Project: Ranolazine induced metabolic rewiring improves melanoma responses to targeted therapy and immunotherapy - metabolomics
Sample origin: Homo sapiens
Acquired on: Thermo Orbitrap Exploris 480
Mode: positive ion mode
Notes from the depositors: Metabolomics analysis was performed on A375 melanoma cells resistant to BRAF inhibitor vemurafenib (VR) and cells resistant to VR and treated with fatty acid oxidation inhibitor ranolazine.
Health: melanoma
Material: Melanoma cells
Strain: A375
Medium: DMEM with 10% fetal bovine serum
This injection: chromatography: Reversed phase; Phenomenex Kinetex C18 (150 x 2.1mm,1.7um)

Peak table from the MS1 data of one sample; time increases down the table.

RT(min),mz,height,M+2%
0.62,546.891,5.9e4,-
0.63,208.131,3.8e5,-
0.63,574.876,3.4e5,-
0.63,195.119,3.2e5,-
0.63,657.873,3.0e5,-
0.63,193.131,2.9e5,-
0.63,72.081,2.9e5,-
0.63,395.039,1.3e5,-
0.63,835.829,1.3e5,-
0.63,794.349,1.3e5,-
0.63,463.027,1.2e5,-
0.63,665.860,1.1e5,-
0.63,208.094,1.1e5,-
0.63,531.014,1.1e5,-
0.63,903.816,9.9e4,-
0.63,930.324,9.9e4,-
0.63,291.229,9.5e4,-
0.63,599.001,8.6e4,-
0.63,265.141,8.6e4,-
0.63,560.870,7.6e4,-
0.63,206.115,6.9e4,-
0.63,179.068,6.2e4,-
0.63,948.807,8.7e5,-
0.63,907.327,8.4e5,-
0.63,601.384,8.3e5,-
0.63,745.346,7.7e5,-
0.63,922.800,7.5e5,-
0.63,85.651,7.2e5,-
0.63,779.340,7.1e5,-
0.63,752.831,6.9e5,-
0.63,941.321,6.6e5,-
0.63,847.327,6.1e5,-
0.63,813.333,5.5e5,-
0.63,93.205,5.4e5,-
0.63,684.844,5.3e5,-
0.63,677.359,5.1e5,-
0.63,166.084,4.7e5,-
0.63,915.314,4.6e5,-
0.63,820.819,4.4e5,-
0.63,643.365,4.1e5,-
0.63,881.321,3.9e5,-
0.63,793.848,3.7e5,-
0.63,304.261,3.7e5,-
0.63,888.806,3.5e5,-
0.63,74.319,3.5e5,-
0.63,81.874,3.0e5,-
0.63,100.759,3.0e5,-
0.63,135.003,2.8e5,-
0.63,353.266,2.7e5,-
0.63,181.084,2.6e5,-
0.63,210.089,2.5e5,-
0.63,270.978,2.3e5,-
0.63,532.895,2.2e5,-
0.63,609.371,2.2e5,-
0.63,167.068,1.9e5,-
0.63,493.202,1.8e5,-
0.63,929.822,1.8e5,-
0.63,327.052,1.8e5,-
0.63,733.847,1.7e5,-
0.63,66.765,1.6e5,-
0.63,699.854,1.5e5,-
0.63,707.841,1.4e5,-
0.63,220.935,1.3e5,-
0.63,288.922,1.3e5,-
0.63,259.064,1.1e5,-
0.63,809.823,1.1e5,-
0.63,336.016,7.3e4,-
0.64,711.352,7.2e5,-
0.64,197.101,5.9e5,-
0.64,227.411,4.3e5,-
0.64,616.857,3.6e5,-
0.64,191.077,3.6e5,-
0.64,394.874,2.3e5,-
0.64,89.107,2.0e5,-
0.64,182.115,1.6e5,-
0.64,167.079,1.6e5,-
0.64,200.081,1.4e5,-
0.64,106.951,7.8e5,-
0.64,181.095,3.9e5,-
0.64,186.912,3.2e5,-
0.64,189.160,3.0e5,-
0.64,380.898,2.8e5,-
0.64,383.204,2.7e5,-
0.64,462.862,2.2e5,-
0.64,222.147,2.1e5,-
0.64,195.099,2.0e5,-
0.64,122.925,2.0e5,-
0.64,210.110,1.9e5,-
0.64,234.181,1.9e5,-
0.64,293.151,1.5e5,-
0.65,316.879,6.2e5,-
0.65,248.891,6.2e5,-
0.65,227.408,5.8e5,-
0.65,278.923,4.0e5,-
0.65,278.245,1.7e5,-
0.65,293.209,1.7e5,-
0.65,122.058,1.5e5,-
0.65,319.224,1.4e5,-
0.65,320.256,1.7e5,-
0.65,152.068,1.6e5,-
